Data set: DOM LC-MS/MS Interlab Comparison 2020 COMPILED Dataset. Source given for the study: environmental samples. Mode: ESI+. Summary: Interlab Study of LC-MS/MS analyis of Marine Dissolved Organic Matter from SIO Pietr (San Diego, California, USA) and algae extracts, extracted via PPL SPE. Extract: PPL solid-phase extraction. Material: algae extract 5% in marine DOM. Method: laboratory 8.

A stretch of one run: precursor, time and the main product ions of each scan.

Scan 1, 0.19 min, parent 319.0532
60.0277,6 | 62.9743,5 | 66.0152,5 | 89.8895,5 | 95.0860,7 | 213.9842,6 | 231.9952,100 | 241.9454,6 | 242.1519,5 | 250.0056,77 | 251.2092,5 | 255.0112,39 | 266.2512,6 | 273.0214,16 | 301.1438,10

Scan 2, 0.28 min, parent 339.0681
84.9602,69 | 102.9705,16 | 107.0861,4 | 120.9809,8 | 220.8862,4 | 220.9170,6 | 220.9323,16 | 220.9514,8 | 220.9626,13 | 220.9725,6 | 229.2818,4 | 288.0572,26 | 298.0412,20 | 306.0674,14 | 316.0522,100 | 321.1330,4 | 334.0631,31 | 339.0685,7

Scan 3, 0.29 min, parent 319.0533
50.9270,6 | 57.0706,7 | 96.1306,6 | 199.7666,7 | 231.9951,100 | 240.0084,6 | 250.0056,87 | 255.0108,43 | 267.7332,9 | 273.0214,22 | 296.0690,10 | 301.1433,6

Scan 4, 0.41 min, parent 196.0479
57.0706,64 | 72.9377,8 | 90.9483,10 | 113.9639,100 | 125.9645,13 | 126.9722,9 | 131.9509,9 | 131.9742,73 | 136.0758,8 | 143.9747,8 | 149.9616,22 | 154.9899,9 | 164.0707,14 | 167.9722,8 | 172.9773,27 | 173.0323,7 | 177.9669,7 | 190.9880,9

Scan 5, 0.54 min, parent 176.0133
78.9976,3 | 97.0080,15 | 106.9922,35 | 125.0025,100 | 130.0079,2 | 148.0184,4 | 152.9973,1 | 158.0027,36 | 176.0133,30

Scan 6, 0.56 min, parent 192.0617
68.9828,2 | 82.0143,5 | 86.9932,3 | 100.0247,9 | 105.0036,2 | 110.0089,20 | 118.0351,2 | 128.0193,100 | 146.0297,17 | 151.0351,5

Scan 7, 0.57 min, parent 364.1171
83.0609,2 | 100.0760,3 | 110.0602,3 | 201.1235,6 | 216.0170,5 | 234.0280,3 | 244.0124,12 | 262.0229,14 | 272.0799,6 | 282.0647,5 | 290.0904,15 | 300.0747,84 | 304.9252,3 | 318.0854,100 | 322.9362,6 | 323.0898,4 | 340.9460,7 | 341.1003,4

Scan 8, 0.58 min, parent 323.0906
57.0706,3 | 140.0162,5 | 146.0810,2 | 160.0968,4 | 216.0174,11 | 216.1407,6 | 234.0278,12 | 244.0122,18 | 262.0228,25 | 270.0644,2 | 272.0800,9 | 282.0642,4 | 288.1438,3 | 290.0902,26 | 300.0748,82 | 305.1713,3 | 318.0852,100 | 323.0922,4

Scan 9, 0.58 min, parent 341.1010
84.0449,3 | 126.0549,2 | 140.0163,2 | 162.0760,13 | 180.0865,4 | 216.0175,5 | 217.0851,4 | 234.0278,5 | 244.0123,12 | 262.0228,15 | 272.0799,5 | 282.0640,4 | 290.0902,16 | 300.0746,86 | 317.9008,2 | 318.0852,100 | 323.0907,5 | 341.1018,3

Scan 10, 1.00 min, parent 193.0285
56.9655,2 | 107.9602,100 | 110.9757,12 | 119.0858,2 | 125.9706,2 | 128.9860,34 | 129.0203,3 | 146.9964,67 | 147.1168,2 | 151.9496,35 | 152.0019,3 | 161.0283,3 | 164.9846,4 | 165.0070,8 | 169.9602,35 | 170.0124,5 | 170.0336,4 | 175.0758,2

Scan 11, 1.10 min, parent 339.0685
55.9308,1 | 56.9655,2 | 84.9602,62 | 102.9706,15 | 120.9810,6 | 158.0841,1 | 159.8021,1 | 218.2183,18 | 270.0472,2 | 279.0381,1 | 286.0403,2 | 288.0576,26 | 298.0417,21 | 306.0681,11 | 315.8857,5 | 316.0525,100 | 334.0630,26 | 339.0685,4

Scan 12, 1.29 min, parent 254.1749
124.0645,1 | 166.8215,1 | 180.1387,1 | 198.0807,14 | 219.0864,1 | 219.1012,1 | 220.9287,1 | 220.9445,6 | 220.9597,2 | 220.9704,3 | 220.9808,3 | 222.0758,2 | 236.0709,3 | 236.0913,1 | 236.1277,2 | 236.1639,2 | 245.0944,1 | 254.1747,100

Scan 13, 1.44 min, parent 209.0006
57.0706,7 | 107.0857,4 | 121.1012,4 | 135.0801,6 | 144.9582,72 | 149.0599,4 | 149.0959,7 | 150.0911,19 | 162.9687,45 | 163.1119,4 | 165.0456,9 | 167.9742,100 | 174.0509,4 | 177.0544,5 | 185.9848,35 | 191.0809,3 | 191.1064,7 | 209.0013,3

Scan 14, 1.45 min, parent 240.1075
136.0757,5 | 144.9581,32 | 145.9613,13 | 146.9739,15 | 150.0911,7 | 162.9689,22 | 163.9712,7 | 164.9845,4 | 182.0805,7 | 199.9762,5 | 200.9855,30 | 201.0732,100 | 210.1126,6 | 218.9913,10 | 219.1716,40 | 224.0907,8 | 224.1109,9 | 224.1280,8

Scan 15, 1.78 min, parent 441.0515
211.0708,2 | 217.7617,5 | 223.1075,3 | 226.0707,2 | 227.1025,2 | 237.0866,2 | 241.1186,2 | 253.1185,2 | 258.0968,2 | 267.1333,2 | 271.0922,2 | 283.1285,37 | 285.1441,21 | 297.1443,2 | 299.1236,4 | 313.1393,5 | 314.1463,2 | 441.0514,100

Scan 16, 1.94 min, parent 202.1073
60.0451,40 | 75.0446,49 | 83.0497,51 | 84.0449,65 | 97.0652,29 | 99.0445,63 | 100.0760,19 | 110.0603,27 | 111.0443,89 | 125.0599,37 | 128.0705,23 | 142.0862,40 | 143.0702,38 | 156.1384,29 | 170.0810,38 | 170.1175,31 | 184.0966,18 | 202.1075,100

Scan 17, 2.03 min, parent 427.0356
197.0554,1 | 198.0762,1 | 212.0553,2 | 213.0873,2 | 220.9499,2 | 223.1077,1 | 239.1028,2 | 241.1183,2 | 244.0814,2 | 253.1187,2 | 257.0769,1 | 269.1130,36 | 271.1286,17 | 283.1288,1 | 285.1080,2 | 299.1234,5 | 300.1320,2 | 427.0356,100

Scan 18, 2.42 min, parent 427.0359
136.0755,1 | 196.0972,1 | 197.0559,1 | 209.0919,1 | 212.0554,2 | 223.1079,1 | 239.1019,2 | 241.1193,2 | 244.0814,3 | 253.1183,2 | 257.0764,2 | 269.1131,34 | 271.1287,14 | 285.1084,2 | 299.1231,5 | 300.1304,1 | 363.1049,1 | 427.0359,100

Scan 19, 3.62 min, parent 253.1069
111.0444,46 | 119.0855,22 | 147.0804,28 | 161.0960,30 | 165.0911,18 | 175.0753,49 | 179.1070,19 | 189.0910,64 | 193.0859,79 | 207.1017,69 | 208.0962,20 | 217.0861,30 | 219.2221,39 | 221.0904,27 | 221.1276,21 | 225.1124,22 | 235.0963,100 | 253.1058,98

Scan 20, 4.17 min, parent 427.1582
229.0857,47 | 243.1015,55 | 271.0962,55 | 285.1113,57 | 303.1223,59 | 317.1018,60 | 331.1169,56 | 335.1124,53 | 345.0964,59 | 345.1325,72 | 363.1045,74 | 363.1415,82 | 373.1279,51 | 377.1237,55 | 391.1025,61 | 391.1383,100 | 409.1104,76 | 409.1477,85

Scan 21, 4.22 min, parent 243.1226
95.0860,15 | 99.0444,24 | 105.0702,12 | 109.0649,13 | 119.0858,19 | 121.1012,18 | 123.0806,22 | 137.0960,18 | 147.0803,17 | 165.0545,13 | 165.0909,40 | 179.1065,29 | 183.0651,16 | 183.1016,22 | 193.0858,24 | 211.0604,16 | 225.1120,23 | 243.1208,100

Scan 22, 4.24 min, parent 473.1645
83.0497,65 | 95.0496,61 | 99.0446,78 | 111.0444,77 | 213.0904,58 | 219.0648,77 | 233.0804,67 | 255.0652,58 | 275.0898,67 | 313.1060,69 | 317.1355,75 | 359.1118,94 | 377.1223,77 | 391.1000,77 | 401.1240,69 | 423.1289,77 | 425.8757,58 | 438.1458,100

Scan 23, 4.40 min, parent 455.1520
215.1066,47 | 271.0958,47 | 299.0909,54 | 313.1071,50 | 331.1176,57 | 341.1015,51 | 345.1329,47 | 355.2948,51 | 359.1124,83 | 373.1279,56 | 377.1245,66 | 391.1367,72 | 401.1223,55 | 405.1186,58 | 419.1332,93 | 437.1086,46 | 437.1469,81 | 455.1532,100

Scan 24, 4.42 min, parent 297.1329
111.0443,48 | 151.0753,31 | 173.0961,33 | 177.0908,26 | 191.0700,24 | 191.1064,38 | 201.0908,28 | 205.0857,23 | 209.1172,100 | 219.1015,42 | 233.1171,37 | 237.1119,25 | 251.0907,24 | 251.1275,71 | 261.1118,67 | 265.1187,44 | 279.1222,59 | 297.1318,56

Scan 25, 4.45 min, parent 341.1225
142.0862,95 | 175.0753,46 | 189.0908,55 | 203.1064,43 | 217.0859,64 | 231.1014,63 | 235.0962,43 | 245.0808,49 | 249.1115,56 | 263.0911,82 | 277.1068,63 | 281.1158,76 | 295.1171,65 | 305.1017,74 | 305.1374,57 | 323.1111,100 | 323.1489,49 | 341.1212,93

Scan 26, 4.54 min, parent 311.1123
177.0909,22 | 187.1117,23 | 191.0702,27 | 191.1065,24 | 205.0861,31 | 215.1064,25 | 219.1015,32 | 233.0809,40 | 233.1169,28 | 247.0963,29 | 247.1327,29 | 251.0910,32 | 265.1066,31 | 275.1273,34 | 279.0837,21 | 293.1003,42 | 293.1363,41 | 311.1099,100

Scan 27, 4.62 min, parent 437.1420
220.9707,22 | 285.1113,22 | 299.1279,20 | 313.1063,22 | 327.1209,23 | 345.1308,22 | 359.1098,25 | 373.1252,34 | 373.1631,25 | 391.1361,23 | 401.1237,29 | 401.1606,20 | 401.2512,43 | 405.1276,21 | 405.1647,24 | 419.1365,50 | 419.1734,31 | 437.1462,100

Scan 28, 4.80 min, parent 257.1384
101.0601,12 | 109.0651,10 | 111.0443,13 | 111.0807,13 | 113.0600,15 | 137.0596,10 | 165.0543,10 | 165.0908,10 | 179.0701,18 | 179.1064,13 | 193.1222,23 | 197.0809,12 | 211.1330,13 | 221.1170,15 | 225.0757,17 | 229.1219,9 | 239.1279,21 | 257.1360,100

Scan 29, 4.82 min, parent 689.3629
76.8929,5 | 93.9759,5 | 95.8879,5 | 108.8566,5 | 139.0392,6 | 155.8825,5 | 162.9009,5 | 168.8151,6 | 176.1069,48 | 206.1174,7 | 219.0659,55 | 284.0853,5 | 309.2640,6 | 352.1914,6 | 446.1694,6 | 589.4294,8 | 601.3495,34 | 689.3647,100

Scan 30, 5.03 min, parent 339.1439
173.0961,25 | 191.1067,26 | 201.0910,27 | 215.1066,32 | 219.1017,30 | 233.0807,28 | 233.1174,37 | 243.1017,26 | 247.0963,28 | 247.1323,22 | 261.1118,46 | 275.1273,44 | 279.1225,27 | 293.1379,35 | 303.1220,31 | 307.1177,24 | 321.1319,55 | 339.1397,100

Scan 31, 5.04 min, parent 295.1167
161.0961,14 | 175.0754,19 | 175.1115,14 | 189.0910,24 | 203.0702,14 | 203.1068,20 | 207.1017,16 | 217.0863,30 | 221.0811,14 | 231.1014,22 | 235.0963,33 | 245.0921,20 | 249.1118,29 | 259.1323,15 | 263.0889,19 | 277.1060,32 | 277.1432,28 | 295.1158,100

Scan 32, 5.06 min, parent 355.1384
189.0912,52 | 203.1066,48 | 217.0861,56 | 231.1015,76 | 235.0965,47 | 249.1122,56 | 259.0961,63 | 263.1035,100 | 277.1071,94 | 291.0979,84 | 291.1225,65 | 305.1014,57 | 309.1319,66 | 319.1174,72 | 319.1533,44 | 323.1276,96 | 337.1286,92 | 355.1369,72

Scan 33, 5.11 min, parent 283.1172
107.0858,16 | 135.0804,20 | 163.0754,28 | 177.0910,27 | 181.0861,20 | 191.0705,25 | 191.1068,18 | 205.0860,45 | 209.0809,17 | 219.1015,20 | 223.0963,40 | 233.0808,17 | 237.1120,30 | 247.0960,14 | 251.0911,36 | 265.1068,33 | 265.1432,29 | 283.1160,100

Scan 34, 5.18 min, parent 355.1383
189.0909,42 | 203.1066,48 | 217.0858,60 | 231.1015,65 | 235.0966,54 | 245.0804,39 | 245.1170,52 | 249.1122,52 | 259.0966,53 | 263.0909,53 | 277.1071,76 | 291.1221,66 | 295.1163,45 | 305.1017,57 | 309.1309,54 | 319.1171,54 | 337.1270,94 | 355.1353,100

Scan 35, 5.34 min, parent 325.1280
159.0805,23 | 187.0753,23 | 191.1065,25 | 201.0908,23 | 205.0858,33 | 219.1014,43 | 229.0859,26 | 233.0807,30 | 233.1169,24 | 247.0963,50 | 261.1119,28 | 265.1068,44 | 275.0910,22 | 279.1226,41 | 293.1005,31 | 307.1165,36 | 307.1523,27 | 325.1267,100

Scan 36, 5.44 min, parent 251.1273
125.0599,11 | 145.1011,13 | 149.0961,11 | 163.0753,15 | 163.1116,12 | 173.0961,18 | 175.0754,18 | 177.0910,14 | 191.0702,26 | 191.1066,72 | 205.0862,14 | 205.1224,21 | 209.1174,20 | 219.0659,11 | 219.1015,64 | 233.0808,16 | 233.1172,27 | 251.1266,100

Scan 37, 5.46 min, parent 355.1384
189.0910,47 | 217.0857,66 | 217.1319,50 | 231.1013,73 | 235.0962,46 | 245.0809,50 | 245.1169,51 | 249.1118,57 | 259.0965,53 | 263.0910,51 | 277.1070,84 | 291.1215,58 | 295.1170,66 | 305.1015,56 | 309.1315,56 | 323.1112,46 | 337.1269,87 | 355.1349,100

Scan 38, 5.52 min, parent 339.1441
191.1063,18 | 201.0911,21 | 205.0858,19 | 215.1064,20 | 219.1017,26 | 233.1173,28 | 243.1017,19 | 247.0960,21 | 261.1120,39 | 275.1277,24 | 279.1211,31 | 289.1064,22 | 293.1364,30 | 303.1224,22 | 307.1154,28 | 321.1318,37 | 321.1677,20 | 339.1412,100

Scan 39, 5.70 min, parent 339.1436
173.0962,29 | 177.0910,28 | 201.0910,30 | 215.1067,35 | 219.1016,39 | 229.0857,26 | 233.1173,43 | 243.1014,26 | 247.0966,36 | 261.1118,58 | 275.1276,34 | 279.1223,56 | 289.1067,33 | 293.1372,38 | 307.1156,33 | 321.1323,52 | 321.1676,32 | 339.1414,100

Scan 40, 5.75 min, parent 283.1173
139.0753,39 | 163.0752,81 | 177.0908,43 | 191.0702,46 | 205.0859,88 | 205.1223,51 | 209.0808,38 | 209.1171,38 | 218.1796,42 | 223.0965,61 | 223.1329,43 | 233.0808,54 | 233.1171,57 | 251.0913,100 | 251.1273,59 | 265.1071,47 | 265.1431,62 | 283.1164,79

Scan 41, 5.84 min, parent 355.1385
189.0907,55 | 203.1064,42 | 217.0859,67 | 231.1015,64 | 235.0962,45 | 245.0805,60 | 249.1120,53 | 259.0963,42 | 263.0912,56 | 263.1264,40 | 277.1069,98 | 291.1220,58 | 295.1172,49 | 305.1015,49 | 309.1317,69 | 323.1122,68 | 337.1267,88 | 355.1366,100

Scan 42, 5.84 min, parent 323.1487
69.0705,29 | 189.0907,30 | 199.1119,23 | 203.1065,28 | 217.0860,30 | 217.1221,39 | 231.1014,30 | 235.1328,25 | 245.0804,24 | 245.1171,40 | 259.1325,31 | 263.0913,28 | 263.1273,38 | 273.1111,24 | 277.1430,36 | 291.1226,25 | 305.1374,48 | 323.1452,100

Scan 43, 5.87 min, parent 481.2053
220.9770,100 | 269.1168,56 | 325.1067,51 | 339.1223,51 | 343.1164,58 | 357.1322,56 | 371.1132,67 | 385.1283,55 | 385.1640,51 | 389.1229,62 | 399.1435,55 | 403.1386,81 | 417.1536,67 | 431.1334,59 | 445.1490,62 | 449.1447,85 | 463.1599,90 | 481.2063,95

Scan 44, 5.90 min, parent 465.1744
216.8088,28 | 216.8220,41 | 327.1209,21 | 341.1377,16 | 369.1319,25 | 373.1276,17 | 387.1068,18 | 387.1433,32 | 401.1599,27 | 405.1526,19 | 415.1382,23 | 419.1700,21 | 429.1539,19 | 433.1125,16 | 433.1516,16 | 447.1652,35 | 447.2025,16 | 465.1736,100

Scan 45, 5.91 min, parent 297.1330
159.0805,22 | 163.0752,24 | 177.0910,36 | 179.1066,21 | 191.1066,34 | 201.0910,23 | 205.0859,35 | 219.1015,56 | 223.0962,24 | 233.1172,24 | 237.0754,24 | 237.1120,47 | 247.0963,30 | 251.1276,32 | 265.1067,45 | 279.1223,50 | 279.1584,23 | 297.1317,100

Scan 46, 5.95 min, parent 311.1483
149.0597,40 | 167.0703,33 | 191.0702,30 | 191.1067,33 | 205.0859,31 | 205.1223,31 | 216.0927,37 | 219.1014,34 | 233.0807,31 | 233.1172,58 | 247.0967,36 | 251.0913,30 | 251.1278,35 | 261.1116,39 | 265.1433,31 | 279.1220,46 | 293.1377,58 | 311.1476,100

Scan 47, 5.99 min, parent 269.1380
135.0804,13 | 149.0596,12 | 149.0962,20 | 159.0802,15 | 163.0754,23 | 177.0546,13 | 177.0910,58 | 191.1065,61 | 195.1015,27 | 205.0860,50 | 205.1223,13 | 209.0809,23 | 209.1171,53 | 219.1012,16 | 237.0760,14 | 237.1121,100 | 251.1279,23 | 269.1369,90

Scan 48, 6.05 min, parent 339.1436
191.1066,25 | 201.0910,29 | 215.1064,30 | 216.8796,45 | 219.1012,30 | 233.1171,35 | 243.1014,23 | 247.0962,33 | 261.1120,49 | 275.1274,22 | 279.1214,47 | 289.1065,31 | 293.1375,31 | 303.1591,22 | 307.1160,40 | 321.1321,39 | 321.1688,39 | 339.1412,100

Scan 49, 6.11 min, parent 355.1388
189.0912,52 | 203.1063,61 | 217.0860,72 | 231.1017,65 | 235.0965,63 | 245.0804,61 | 249.1121,67 | 263.0912,61 | 277.1075,100 | 277.1429,47 | 291.1217,53 | 295.1169,55 | 305.1014,50 | 305.1379,56 | 323.1119,74 | 337.1270,69 | 337.1619,50 | 355.1364,97

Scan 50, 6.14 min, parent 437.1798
299.1275,26 | 327.1224,25 | 331.1528,21 | 341.1381,32 | 345.1322,25 | 359.1125,27 | 359.1481,40 | 373.1279,22 | 373.1636,28 | 377.1601,26 | 387.1417,26 | 391.1364,23 | 391.1744,28 | 401.1589,24 | 405.1520,23 | 419.1334,26 | 419.1690,39 | 437.1787,100

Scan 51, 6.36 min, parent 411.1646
231.1015,28 | 245.1171,29 | 259.0967,26 | 273.1120,38 | 287.1275,29 | 301.1067,39 | 301.1429,28 | 315.1231,31 | 319.1166,34 | 333.1322,53 | 347.1126,29 | 347.1472,31 | 351.1428,41 | 361.1274,39 | 365.1567,30 | 379.1364,40 | 393.1535,42 | 411.1630,100

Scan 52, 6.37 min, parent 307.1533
83.0497,18 | 187.1118,13 | 201.0908,12 | 201.1272,11 | 215.1067,10 | 217.0495,21 | 219.1014,10 | 229.0861,11 | 229.1221,14 | 233.1172,14 | 247.0963,19 | 247.1325,19 | 261.1122,11 | 261.1483,14 | 275.1266,11 | 289.1066,17 | 289.1426,19 | 307.1518,100

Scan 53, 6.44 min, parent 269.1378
121.1013,10 | 135.0805,18 | 149.0961,20 | 153.0908,13 | 159.0802,10 | 163.0752,15 | 177.0547,8 | 177.0909,38 | 191.1065,20 | 195.1015,15 | 205.0860,20 | 209.0809,14 | 209.1171,63 | 219.1014,13 | 223.1331,10 | 237.1119,100 | 251.1278,18 | 269.1367,91

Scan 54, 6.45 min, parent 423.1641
218.0860,32 | 271.0966,18 | 285.1121,24 | 299.1281,16 | 303.1222,19 | 317.1378,16 | 327.1228,17 | 331.1170,20 | 345.1330,27 | 345.1689,16 | 359.1489,18 | 363.1428,21 | 373.1280,21 | 377.1583,20 | 391.1363,20 | 405.1539,35 | 405.1898,19 | 423.1626,100

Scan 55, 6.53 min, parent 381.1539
215.1068,28 | 229.1223,21 | 243.1016,31 | 257.1170,23 | 261.1125,28 | 275.1277,26 | 289.1066,28 | 289.1426,21 | 303.1225,41 | 317.1381,26 | 321.1321,35 | 331.1177,29 | 335.1486,26 | 345.1692,26 | 349.1272,37 | 363.1424,39 | 363.1794,37 | 381.1523,100

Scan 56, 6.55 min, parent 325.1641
121.0650,35 | 163.0753,65 | 167.0703,50 | 177.0909,35 | 205.0861,52 | 215.1066,36 | 219.1014,48 | 233.0808,37 | 233.1172,46 | 247.0970,45 | 247.1330,57 | 265.1067,59 | 275.1277,43 | 279.1222,34 | 293.1006,34 | 293.1372,44 | 307.1530,54 | 325.1630,100

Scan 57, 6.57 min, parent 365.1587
199.1118,7 | 215.9215,15 | 227.1065,10 | 231.1013,7 | 241.1222,7 | 245.1172,9 | 259.1329,10 | 269.1172,7 | 273.1120,8 | 287.1269,14 | 301.1428,10 | 305.1378,12 | 315.1219,9 | 319.1531,12 | 333.1321,14 | 347.1483,16 | 347.1851,9 | 365.1578,100

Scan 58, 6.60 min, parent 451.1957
218.8627,46 | 271.1333,23 | 313.1436,27 | 341.1372,26 | 355.1531,30 | 359.1485,22 | 373.1272,32 | 373.1642,44 | 387.1447,24 | 387.1785,26 | 391.1368,23 | 401.1588,35 | 405.1540,24 | 419.1356,28 | 419.1674,33 | 433.1490,32 | 433.1803,36 | 451.1939,100

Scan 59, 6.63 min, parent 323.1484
175.1117,8 | 189.0910,9 | 203.1068,12 | 217.0857,10 | 217.1223,14 | 231.1017,11 | 231.1378,9 | 245.1171,16 | 249.1119,9 | 259.1329,12 | 263.0909,8 | 263.1270,15 | 273.1118,10 | 277.1433,12 | 291.1214,15 | 305.1378,17 | 305.1740,15 | 323.1464,100

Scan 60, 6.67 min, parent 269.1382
121.1014,6 | 123.0806,8 | 135.0805,7 | 149.0959,9 | 163.0753,9 | 163.1116,6 | 173.0958,6 | 177.0910,14 | 191.1066,17 | 195.1017,10 | 209.0813,9 | 209.1171,19 | 219.1014,15 | 223.1330,8 | 237.1119,25 | 251.1278,10 | 251.1640,6 | 269.1364,100
